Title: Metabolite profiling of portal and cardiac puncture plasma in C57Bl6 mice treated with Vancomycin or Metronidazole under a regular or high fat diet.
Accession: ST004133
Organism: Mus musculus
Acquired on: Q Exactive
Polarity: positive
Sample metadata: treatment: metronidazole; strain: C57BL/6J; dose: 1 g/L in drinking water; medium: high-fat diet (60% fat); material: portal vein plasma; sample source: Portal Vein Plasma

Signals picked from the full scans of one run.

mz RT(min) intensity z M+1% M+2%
389.266 1.93 2.7e5 - - -
235.152 1.93 2.7e5 - - -
167.046 1.93 2.6e5 - - -
328.318 1.93 2.6e5 - - -
249.132 1.93 2.6e5 - - -
783.584 1.93 2.4e5 - - -
76.382 1.93 2.4e5 - - -
101.023 1.93 2.3e5 - - -
112.075 1.93 2.3e5 - - -
219.158 1.93 2.3e5 - - -
496.418 1.93 2.2e5 - - -
235.168 1.93 2.1e5 - - -
121.100 1.93 2.0e5 - - -
159.101 1.93 1.9e5 - - -
183.137 1.93 1.9e5 - - -
163.132 1.93 2.2e6 1 10 -
181.025 1.93 1.4e6 - - -
755.553 1.93 1.3e6 1 52 12
391.281 1.93 1.1e6 1 33 -
198.052 1.93 1.0e6 - - -
668.453 1.93 9.0e5 1 56 -
424.303 1.93 8.7e5 1 28 -
211.168 1.93 7.1e5 - - -
302.230 1.93 4.9e5 - - -
212.091 1.93 4.5e5 - - -
424.360 1.93 4.2e5 - - -
154.085 1.93 4.1e5 - - -
347.219 1.93 4.0e5 - - -
261.131 1.93 3.6e5 - - -
482.402 1.93 3.2e5 - - -
183.077 1.93 2.8e5 - - -
216.158 1.93 2.8e5 - - -
256.189 1.93 2.4e5 - - -
201.147 1.93 2.3e5 - - -
200.164 1.93 2.2e5 - - -
101.059 1.93 2.1e5 - - -
389.167 1.93 2.1e5 - - -
363.152 1.93 2.0e5 - - -
410.345 1.93 1.9e5 - - -
319.126 1.93 1.8e5 - - -
531.307 1.93 1.8e5 - - -
466.407 1.93 1.7e5 - - -
313.116 1.93 1.6e5 - - -
361.137 1.94 1.7e6 1 21 -
173.116 1.94 8.8e5 - - -
682.281 1.94 7.3e5 1 48 -
172.169 1.94 5.9e5 - - -
232.042 1.94 4.6e5 - - -
287.194 1.94 3.7e5 - - -
115.075 1.94 3.1e5 - - -
143.106 1.94 2.7e5 - - -
197.153 1.94 2.7e5 - - -
107.070 1.94 2.6e5 - - -
212.163 1.94 2.6e5 - - -
172.132 1.94 2.5e5 - - -
326.303 1.94 2.4e5 - - -
200.200 1.94 2.2e5 - - -
511.346 1.94 2.1e5 - - -
186.148 1.94 2.1e5 - - -
279.091 1.94 1.7e5 - - -
171.614 1.94 1.6e5 - - -
373.271 1.94 1.7e6 1 29 -
71.085 1.94 1.2e6 - - -
246.058 1.94 1.2e6 - - -
355.260 1.94 8.9e5 1 33 -
288.215 1.94 4.6e5 - - -
152.070 1.94 4.3e5 - - -
216.195 1.94 2.9e5 - - -
132.101 1.94 2.2e5 - - -
273.068 1.94 1.9e5 - - -
179.142 1.94 1.8e5 - - -
283.142 1.94 1.8e5 - - -
287.084 1.94 1.8e5 - - -
371.255 1.94 1.7e5 - - -
80.049 1.94 1.6e5 - - -
158.026 1.95 1.4e6 - - -
224.184 1.95 3.4e5 - - -
262.178 1.95 3.1e5 - - -
258.058 1.95 2.9e5 - - -
242.173 1.95 2.1e5 - - -
200.091 1.95 2.1e5 - - -
304.297 1.95 5.6e5 - - -
332.329 1.95 3.0e5 - - -
344.225 1.95 2.8e5 - - -
279.230 1.95 1.8e5 - - -
550.625 1.95 1.6e5 - - -
207.158 1.96 2.0e6 1 12 -
369.349 1.96 9.4e5 1 32 -
728.163 1.96 4.5e5 1 38 38
283.173 1.96 4.1e5 - - -
274.199 1.96 3.5e5 - - -
131.533 1.96 3.4e5 - - -
646.144 1.96 2.5e5 - - -
170.117 1.96 2.0e5 - - -
682.121 1.96 1.0e6 1 66 38
105.090 1.96 3.7e5 - - -
131.106 1.96 2.9e5 - - -
111.020 1.96 2.3e5 - - -
133.085 1.96 2.0e5 - - -
269.184 1.96 4.6e5 - - -
244.062 1.97 8.8e5 1 12 -
87.080 1.97 4.2e5 - - -
286.210 1.97 4.9e5 1 19 -
140.106 1.97 4.5e5 - - -
219.021 1.97 4.5e5 - - -
83.060 1.98 8.2e5 - - -
232.068 1.98 2.0e5 - - -
232.074 1.98 1.1e6 1 14 -
141.000 1.98 3.9e5 - - -
73.064 1.98 1.6e5 - - -
203.127 1.98 1.6e5 - - -
461.855 1.99 1.7e5 - - -
137.070 1.99 1.7e5 - - -
463.853 1.99 1.6e5 - - -
174.050 1.99 3.3e5 - - -
130.049 1.99 2.3e5 - - -
240.151 1.99 1.6e5 - - -
274.076 2.00 1.1e6 - - -
340.045 2.00 9.7e5 - - -
300.199 2.00 5.6e5 - - -
499.054 2.00 5.1e5 - - -
179.040 2.00 3.4e5 - - -
196.125 2.00 2.9e5 - - -
217.055 2.00 2.9e5 - - -
200.048 2.00 2.1e5 - - -
285.045 2.00 4.4e5 - - -
446.051 2.01 8.1e5 - - -
444.054 2.01 7.5e5 - - -
497.057 2.01 4.3e5 - - -
177.043 2.01 3.7e5 - - -
393.048 2.01 3.2e5 - - -
713.061 2.01 1.3e6 - - -
338.048 2.01 1.2e6 - - -
715.058 2.01 1.0e6 - - -
711.064 2.01 9.8e5 - - -
336.051 2.01 6.4e5 - - -
448.048 2.01 5.9e5 - - -
709.067 2.01 5.5e5 - - -
717.055 2.01 5.3e5 - - -
501.051 2.01 4.0e5 - - -
342.042 2.01 3.6e5 - - -
287.042 2.01 3.1e5 - - -
283.048 2.01 3.0e5 - - -
442.057 2.01 2.8e5 - - -
450.045 2.01 2.4e5 - - -
503.048 2.01 1.9e5 - - -
102.127 2.02 5.2e5 - - -
139.122 2.02 2.8e5 - - -
167.153 2.03 2.7e5 - - -
75.099 2.03 1.9e5 - - -
143.154 2.04 3.1e5 - - -
350.251 2.04 1.8e5 - - -
232.153 2.05 1.4e6 1 13 -
184.985 2.05 2.2e5 - - -
256.174 2.05 4.7e5 - - -
460.266 2.05 3.7e5 - - -
223.987 2.05 2.6e5 - - -
130.060 2.06 4.5e5 - - -
231.115 2.06 6.1e5 - - -
212.148 2.07 2.1e5 - - -
85.039 2.07 2.2e5 - - -
86.096 2.08 3.9e5 - - -
171.185 2.08 3.2e5 - - -
144.981 2.13 4.1e5 - - -
146.980 2.13 2.8e5 - - -
240.179 2.13 1.8e5 - - -
250.986 2.18 2.8e5 - - -
624.442 2.19 1.9e5 1 42 -
144.981 2.22 3.6e5 - - -
146.980 2.22 2.4e5 - - -
206.101 2.23 1.9e5 - - -
225.998 2.23 1.5e6 1 9 8
271.152 2.25 1.0e6 1 15 -
333.188 2.25 4.5e5 1 15 -
289.162 2.25 3.2e5 - - -
158.153 2.27 1.6e5 - - -
291.178 2.29 2.7e6 1 14 -
372.125 2.29 1.5e6 1 15 -
336.235 2.29 8.3e5 1 18 -
313.160 2.29 7.3e5 1 18 -
371.121 2.29 4.2e5 - - -
389.151 2.29 2.3e5 - - -
112.075 2.29 1.8e5 - - -
266.137 2.29 1.7e5 - - -
253.118 2.29 4.8e5 1 14 -
248.148 2.30 6.6e5 - - -
200.099 2.30 1.7e5 - - -
241.142 2.30 1.3e6 1 14 -
315.131 2.30 7.1e5 1 19 -
173.080 2.30 6.6e5 - - -
277.162 2.30 5.2e5 1 15 -
155.069 2.30 4.2e5 - - -
234.132 2.30 4.0e5 - - -
260.155 2.30 4.0e5 - - -
137.059 2.30 3.6e5 - - -
373.138 2.30 3.1e5 1 25 -
380.334 2.30 2.8e5 - - -
278.158 2.30 2.4e5 - - -
544.226 2.30 2.2e5 1 32 -
347.121 2.30 1.6e5 - - -
